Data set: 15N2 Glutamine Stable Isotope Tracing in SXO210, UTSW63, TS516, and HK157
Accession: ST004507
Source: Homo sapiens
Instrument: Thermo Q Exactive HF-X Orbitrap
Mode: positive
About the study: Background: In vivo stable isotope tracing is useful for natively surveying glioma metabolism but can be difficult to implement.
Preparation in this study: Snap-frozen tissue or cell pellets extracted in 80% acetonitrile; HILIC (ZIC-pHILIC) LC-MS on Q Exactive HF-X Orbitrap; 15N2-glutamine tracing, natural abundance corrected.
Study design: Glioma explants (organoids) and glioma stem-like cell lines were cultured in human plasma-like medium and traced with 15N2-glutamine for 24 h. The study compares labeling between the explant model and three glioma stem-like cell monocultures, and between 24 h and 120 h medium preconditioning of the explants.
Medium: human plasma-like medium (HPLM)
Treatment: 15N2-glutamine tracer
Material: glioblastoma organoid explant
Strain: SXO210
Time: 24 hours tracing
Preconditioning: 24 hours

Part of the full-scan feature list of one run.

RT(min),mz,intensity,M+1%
6.61,95.060,1.5e6,-
6.61,206.991,1.0e6,9
6.63,116.071,1.2e7,2
6.63,122.081,2.2e6,-
6.63,204.995,2.1e6,-
6.65,140.002,1.7e6,-
6.65,128.953,1.4e6,-
6.65,165.051,1.2e6,-
6.71,171.149,1.4e6,-
6.79,239.106,8.1e6,3
6.79,144.982,1.5e6,-
6.81,74.096,1.9e6,-
6.81,88.076,1.8e6,-
6.87,83.060,4.1e6,-
6.87,171.112,1.1e6,7
6.89,144.927,1.4e6,-
6.90,181.028,1.4e7,3
6.90,74.096,1.3e7,3
6.90,83.060,3.8e6,-
6.90,165.050,1.3e6,-
6.92,140.001,1.5e6,-
6.92,160.901,1.1e6,-
6.94,104.107,3.8e7,-
6.98,162.112,4.5e8,7
6.98,104.107,1.0e8,-
6.98,102.091,1.6e6,-
6.98,103.039,9.4e5,-
7.04,104.107,1.5e8,6
7.08,104.107,1.8e8,0
7.12,104.127,8.5e5,-
7.15,122.081,2.0e7,-
7.17,83.060,4.1e6,-
7.23,118.086,1.1e7,-
7.23,112.087,1.4e6,-
7.27,104.107,6.0e7,3
7.29,122.081,4.0e7,-
7.31,171.112,1.0e6,-
7.33,83.060,4.1e6,-
7.35,104.107,4.4e7,5
7.35,118.086,1.1e7,-
7.35,150.112,5.4e6,-
7.35,95.060,3.2e6,-
7.35,144.982,2.3e6,3
7.35,123.084,9.8e5,-
7.42,171.149,1.4e6,-
7.44,122.081,2.9e7,-
7.44,106.086,2.6e6,2
7.44,88.076,2.5e6,-
7.46,132.076,1.9e6,-
7.46,171.112,9.2e5,8
7.48,122.081,2.7e7,-
7.48,118.086,9.0e6,-
7.48,95.060,3.0e6,-
7.50,83.060,3.7e6,-
7.54,118.086,9.1e6,-
7.58,276.143,1.2e6,-
7.60,132.048,4.5e6,7
7.62,132.085,2.6e6,-
7.65,132.077,1.3e9,4
7.65,263.145,4.8e6,6
7.65,225.238,1.2e6,-
7.65,154.058,1.0e6,-
7.67,132.077,1.3e9,4
7.67,258.109,5.0e7,5
7.67,133.073,9.3e6,-
7.67,114.066,3.7e6,-
7.67,343.163,8.8e5,-
7.69,90.055,1.3e7,4
7.69,280.091,1.6e6,-
7.71,132.074,6.7e6,-
7.71,132.064,2.0e6,-
7.71,445.118,1.4e6,-
7.71,131.678,1.0e6,-
7.71,132.477,9.9e5,-
7.73,132.048,5.6e6,-
7.73,132.080,4.8e6,-
7.73,132.089,1.2e6,-
7.73,225.240,9.2e5,-
7.75,106.086,5.5e7,-
7.77,132.077,7.5e8,-
7.79,88.076,1.6e7,-
7.81,126.022,7.1e6,-
7.81,149.023,1.9e6,-
7.81,120.065,1.7e6,-
7.81,362.082,9.7e5,-
7.84,711.067,2.0e6,9
7.86,110.027,2.7e7,1
7.86,713.064,2.5e6,8
7.86,717.058,1.0e6,-
7.86,709.070,1.0e6,-
7.88,126.022,1.7e7,-
7.88,83.060,3.5e6,6
7.88,106.106,1.4e6,-
7.90,88.076,2.5e7,-
7.90,149.070,5.6e6,-
7.90,106.089,1.6e6,-
7.92,212.095,3.4e7,3
7.92,110.027,2.6e7,1
7.92,106.106,2.2e6,-
7.92,106.090,9.5e5,-
7.96,106.086,4.5e8,4
7.96,149.070,7.0e7,-
7.96,88.076,3.7e7,2
7.96,147.076,1.7e7,3
7.96,85.041,1.0e7,-
7.96,84.044,2.9e6,-
7.96,70.065,1.2e6,-
8.00,131.047,3.3e7,4
8.03,130.050,1.0e7,3
8.03,148.073,5.1e6,5
8.03,106.066,1.3e6,-
8.03,112.087,1.1e6,-
8.05,131.047,3.6e7,3
8.07,122.081,1.5e7,-
8.11,83.060,3.7e6,-
8.11,144.982,1.4e6,-
8.13,118.061,4.6e6,-
8.13,90.091,3.8e6,-
8.13,104.070,2.6e6,-
8.15,118.086,8.8e6,-
8.15,85.041,3.6e6,-
8.17,122.081,1.9e7,-
8.19,118.061,1.8e7,1
8.19,90.091,6.4e6,-
8.21,106.086,4.0e7,-
8.23,150.112,4.1e6,-
8.23,83.060,3.6e6,-
8.23,95.060,3.2e6,-
8.23,76.039,3.1e6,1
8.23,112.087,1.4e6,-
8.28,90.091,1.4e7,-
8.28,88.076,4.4e6,-
8.28,83.060,4.0e6,-
8.28,144.982,2.4e6,-
8.28,149.023,1.2e6,-
8.30,171.149,1.5e6,-
8.32,106.050,1.9e6,2
8.36,348.069,1.0e6,9
8.38,104.070,1.8e6,-
8.38,156.076,1.1e6,-
8.38,262.050,1.0e6,-
8.38,171.112,8.6e5,-
8.40,184.073,2.9e7,2
8.40,122.081,2.2e7,-
8.40,118.086,8.5e6,-
8.40,176.103,6.6e6,2
8.40,159.076,2.6e6,4
8.40,74.096,1.0e6,-
8.42,148.060,1.3e7,12
8.42,84.044,2.1e6,-
8.44,308.091,1.9e7,5
8.44,122.081,1.8e7,-
8.44,149.023,1.1e6,-
8.46,84.044,1.1e7,-
8.47,330.072,1.9e6,7
8.47,346.046,1.0e6,9
8.47,146.980,8.5e5,-
8.49,148.060,7.6e7,4
8.49,90.091,1.9e7,-
8.49,122.081,1.8e7,-
8.49,130.050,1.1e7,2
8.51,212.095,2.6e7,-
8.51,84.044,1.3e7,3
8.51,149.057,7.3e6,2
8.51,102.055,3.0e6,3
8.51,85.041,9.8e5,-
8.53,90.091,1.5e7,-
8.57,90.091,1.4e7,-
8.61,162.076,3.7e7,4
8.61,144.065,9.2e6,3
8.61,83.060,3.8e6,-
8.61,95.060,3.3e6,-
8.61,98.060,1.9e6,4
8.61,116.070,1.3e6,4
8.61,163.073,1.1e6,6
8.65,171.112,9.0e5,-
8.67,122.081,1.9e7,-
8.67,83.060,3.6e6,-
8.67,95.060,3.0e6,-
8.70,106.086,3.1e6,-
8.74,331.044,3.2e6,6
8.74,88.076,2.5e6,-
8.74,315.078,1.9e6,7
8.82,122.081,2.0e7,-
8.84,149.023,2.7e6,3
8.86,118.086,6.4e6,-
8.90,277.138,1.8e6,7
8.91,142.026,1.3e6,-
8.93,234.076,2.2e6,-
8.93,156.076,2.2e6,4
8.93,104.070,1.8e6,-
8.93,250.050,1.2e6,5
8.95,122.081,1.9e7,-
8.97,171.112,9.3e5,-
8.99,83.060,3.5e6,-
9.05,74.096,9.2e5,-
9.09,88.076,2.5e6,-
9.09,112.087,1.4e6,-
9.11,106.086,1.7e6,-
9.18,350.015,9.0e6,5
